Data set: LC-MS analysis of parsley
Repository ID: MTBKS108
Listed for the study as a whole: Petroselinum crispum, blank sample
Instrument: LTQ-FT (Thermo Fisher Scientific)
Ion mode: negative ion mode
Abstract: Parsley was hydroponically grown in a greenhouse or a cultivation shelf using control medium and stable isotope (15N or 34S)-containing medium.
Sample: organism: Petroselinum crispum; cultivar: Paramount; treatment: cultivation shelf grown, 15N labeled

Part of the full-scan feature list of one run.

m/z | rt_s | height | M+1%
679.2444 | 2196 | 1.2e4 | 35
373.1502 | 2196 | 1.1e4 | 27
433.2077 | 2196 | 1.1e4 | -
515.1406 | 2198 | 3.4e4 | -
431.1194 | 2198 | 1.7e4 | 16
525.2189 | 2198 | 1.7e4 | 25
711.2352 | 2198 | 1.6e4 | 31
677.2292 | 2200 | 4.9e4 | 29
639.1565 | 2200 | 4.8e4 | 32
665.2294 | 2205 | 3.8e4 | 29
609.2035 | 2205 | 1.5e4 | 26
559.2395 | 2205 | 1.3e4 | -
431.1559 | 2207 | 1.7e4 | 22
771.1983 | 2209 | 3.3e4 | 33
505.1927 | 2209 | 2.5e4 | 22
605.2087 | 2211 | 2.2e4 | 30
707.2403 | 2211 | 1.9e4 | 33
361.1503 | 2214 | 1.9e4 | 17
729.1876 | 2214 | 1.3e4 | -
497.2238 | 2216 | 1.1e4 | 22
471.1507 | 2221 | 3.1e4 | 24
405.0496 | 2225 | 5.6e4 | 18
523.2034 | 2225 | 1.1e4 | 24
467.1769 | 2227 | 5.6e4 | 16
587.1255 | 2227 | 2.1e4 | 30
453.1976 | 2227 | 1.5e4 | 27
433.2079 | 2230 | 2.4e4 | 22
635.2190 | 2230 | 1.3e4 | 31
473.1664 | 2234 | 1.9e4 | 27
465.1381 | 2236 | 1.8e4 | 17
464.1410 | 2238 | 5.9e4 | 23
531.1849 | 2238 | 4.0e4 | 20
437.1219 | 2238 | 2.9e4 | 18
849.3042 | 2238 | 2.6e4 | 37
535.1668 | 2238 | 2.0e4 | 29
473.1300 | 2240 | 1.4e4 | 21
747.1990 | 2242 | 1.9e4 | 32
519.2447 | 2242 | 1.2e4 | -
861.3035 | 2247 | 1.7e4 | 41
495.2083 | 2247 | 1.6e4 | 22
595.2970 | 2249 | 1.1e4 | 27
423.1591 | 2251 | 2.1e4 | 21
613.2348 | 2251 | 1.2e4 | -
531.1355 | 2251 | 1.2e4 | -
487.1458 | 2251 | 1.2e4 | 28
509.1512 | 2253 | 5.6e4 | -
509.2240 | 2255 | 5.5e4 | 22
355.0987 | 2255 | 2.5e4 | 14
785.2623 | 2255 | 1.7e4 | 31
879.3327 | 2259 | 2.7e4 | 34
565.2139 | 2259 | 2.2e4 | 29
691.1912 | 2259 | 1.6e4 | 24
821.2545 | 2259 | 1.2e4 | 51
517.2293 | 2259 | 1.1e4 | 22
899.3018 | 2262 | 3.9e4 | 49
997.3566 | 2262 | 3.6e4 | 51
485.2241 | 2262 | 1.5e4 | 26
921.2716 | 2262 | 1.5e4 | 30
695.1461 | 2264 | 4.3e4 | 33
561.1826 | 2264 | 2.1e4 | 30
573.1748 | 2264 | 1.6e4 | 31
1121.4109 | 2264 | 1.2e4 | -
697.2346 | 2266 | 1.1e4 | -
533.1876 | 2271 | 2.1e4 | 26
677.2297 | 2271 | 1.9e4 | 26
437.1663 | 2271 | 1.6e4 | -
325.0928 | 2271 | 1.3e4 | -
613.2137 | 2273 | 1.9e4 | 39
727.2451 | 2273 | 1.7e4 | 35
525.1617 | 2276 | 2.8e4 | 28
505.1928 | 2278 | 5.3e4 | 26
603.1931 | 2278 | 2.4e4 | -
547.1671 | 2280 | 5.7e4 | 24
557.1513 | 2280 | 1.1e4 | 27
749.2145 | 2282 | 5.6e4 | 35
479.1174 | 2282 | 2.4e4 | -
899.3563 | 2282 | 1.5e4 | 50
435.1872 | 2282 | 1.5e4 | 17
361.1503 | 2285 | 5.8e4 | 15
713.2300 | 2289 | 2.0e4 | 47
511.2398 | 2291 | 3.2e4 | 24
963.3304 | 2291 | 3.1e4 | 48
600.1934 | 2291 | 2.7e4 | -
763.2299 | 2291 | 2.5e4 | 32
379.1192 | 2291 | 2.2e4 | 23
931.3040 | 2291 | 1.6e4 | 49
259.0770 | 2291 | 1.5e4 | -
424.1277 | 2291 | 1.5e4 | -
725.1567 | 2294 | 6.5e4 | 31
1089.3836 | 2294 | 2.8e4 | 70
883.3038 | 2294 | 2.0e4 | 46
667.2372 | 2294 | 1.7e4 | -
1121.4106 | 2294 | 1.1e4 | 75
1041.3839 | 2296 | 2.6e4 | 56
537.1979 | 2296 | 1.9e4 | -
597.1825 | 2296 | 1.8e4 | 27
1007.3630 | 2296 | 1.4e4 | 41
1055.3634 | 2296 | 1.4e4 | 45
671.2192 | 2296 | 1.2e4 | -
485.2241 | 2300 | 2.6e4 | 20
517.1563 | 2303 | 2.4e4 | 27
509.2240 | 2303 | 2.3e4 | 29
565.2501 | 2303 | 1.1e4 | 25
543.1357 | 2307 | 1.5e4 | 29
497.2239 | 2310 | 4.3e4 | 24
315.0543 | 2310 | 1.7e4 | 15
801.2092 | 2310 | 1.5e4 | 28
327.1084 | 2312 | 2.9e4 | 20
747.1986 | 2314 | 5.4e4 | 33
221.0488 | 2314 | 1.5e4 | -
611.1615 | 2316 | 6.3e4 | 34
649.2344 | 2320 | 1.5e4 | 35
371.0982 | 2322 | 6.5e4 | 17
499.2031 | 2322 | 3.0e4 | 18
699.2499 | 2325 | 2.4e4 | 28
681.2290 | 2327 | 3.7e4 | 32
523.2034 | 2330 | 1.4e4 | -
411.1329 | 2330 | 1.3e4 | -
521.2239 | 2332 | 2.7e4 | 25
461.1289 | 2332 | 1.3e4 | 19
427.1819 | 2335 | 4.9e4 | 20
487.1457 | 2335 | 3.8e4 | 25
567.2294 | 2335 | 1.8e4 | 28
391.1067 | 2335 | 1.5e4 | 21
543.1356 | 2335 | 1.2e4 | 30
563.1019 | 2337 | 4.2e4 | 20
499.1457 | 2337 | 2.2e4 | 23
965.2556 | 2337 | 1.3e4 | 44
381.1765 | 2337 | 1.2e4 | -
433.1117 | 2339 | 5.6e4 | 16
651.1563 | 2339 | 2.9e4 | 31
739.1885 | 2339 | 1.5e4 | 38
489.1614 | 2339 | 1.4e4 | 16
509.2240 | 2341 | 2.7e4 | 24
496.1074 | 2341 | 2.6e4 | -
305.0700 | 2341 | 1.7e4 | 17
537.1977 | 2341 | 1.4e4 | 28
535.1667 | 2341 | 1.2e4 | 32
811.1932 | 2346 | 4.3e4 | 37
517.1562 | 2346 | 3.9e4 | 22
679.1511 | 2346 | 1.2e4 | 31
729.2503 | 2348 | 1.3e4 | 32
635.2453 | 2351 | 3.4e4 | 35
583.2032 | 2351 | 2.2e4 | 27
463.2549 | 2351 | 1.4e4 | 20
499.1588 | 2355 | 1.7e4 | 26
725.1563 | 2357 | 4.3e4 | 33
721.2340 | 2362 | 2.4e4 | 36
607.1705 | 2362 | 1.3e4 | 33
505.1928 | 2367 | 2.9e4 | 26
1391.4500 | 2367 | 1.3e4 | 60
787.2668 | 2369 | 3.4e4 | 45
751.2302 | 2369 | 3.2e4 | 31
1203.4164 | 2371 | 5.1e4 | 59
501.1617 | 2371 | 3.2e4 | 23
665.1364 | 2371 | 2.0e4 | 24
551.1411 | 2373 | 1.4e4 | 20
467.1197 | 2373 | 1.2e4 | 25
781.2411 | 2375 | 5.9e4 | 39
513.1252 | 2375 | 2.2e4 | 23
779.2767 | 2375 | 1.9e4 | 38
227.0771 | 2375 | 1.2e4 | -
601.2354 | 2375 | 1.1e4 | -
427.1822 | 2377 | 1.5e4 | -
299.0595 | 2377 | 1.4e4 | -
553.1779 | 2379 | 2.1e4 | -
1011.3734 | 2381 | 1.8e4 | 36
447.1511 | 2381 | 1.8e4 | -
463.2189 | 2381 | 1.4e4 | -
570.1831 | 2383 | 3.6e4 | 29
807.2547 | 2383 | 2.6e4 | -
543.1644 | 2383 | 2.5e4 | 28
644.1471 | 2383 | 2.4e4 | 28
1027.3683 | 2383 | 1.9e4 | 48
525.2193 | 2383 | 1.6e4 | 32
1101.3325 | 2383 | 1.2e4 | 66
637.2270 | 2385 | 5.7e4 | 32
1061.3902 | 2385 | 5.0e4 | 65
1089.3484 | 2385 | 2.1e4 | 54
641.2090 | 2385 | 1.8e4 | 26
519.2149 | 2385 | 1.7e4 | -
375.1451 | 2385 | 1.5e4 | 22
571.1802 | 2385 | 1.4e4 | 37
1163.3129 | 2385 | 1.3e4 | 40
1069.3799 | 2385 | 1.3e4 | 40
413.1091 | 2385 | 1.2e4 | -
893.2731 | 2388 | 5.3e4 | 37
561.1826 | 2388 | 4.3e4 | -
601.1418 | 2388 | 2.2e4 | 19
967.2381 | 2388 | 2.0e4 | 45
859.3253 | 2388 | 1.7e4 | 36
711.1914 | 2388 | 1.7e4 | 21
617.1282 | 2388 | 1.6e4 | 28
516.9762 | 2388 | 1.4e4 | -
879.2937 | 2388 | 1.4e4 | 42
979.3473 | 2388 | 1.2e4 | 40
181.0714 | 2388 | 1.2e4 | -
573.2191 | 2390 | 5.1e4 | 28
385.0777 | 2390 | 2.2e4 | -
1051.3332 | 2390 | 1.3e4 | 59
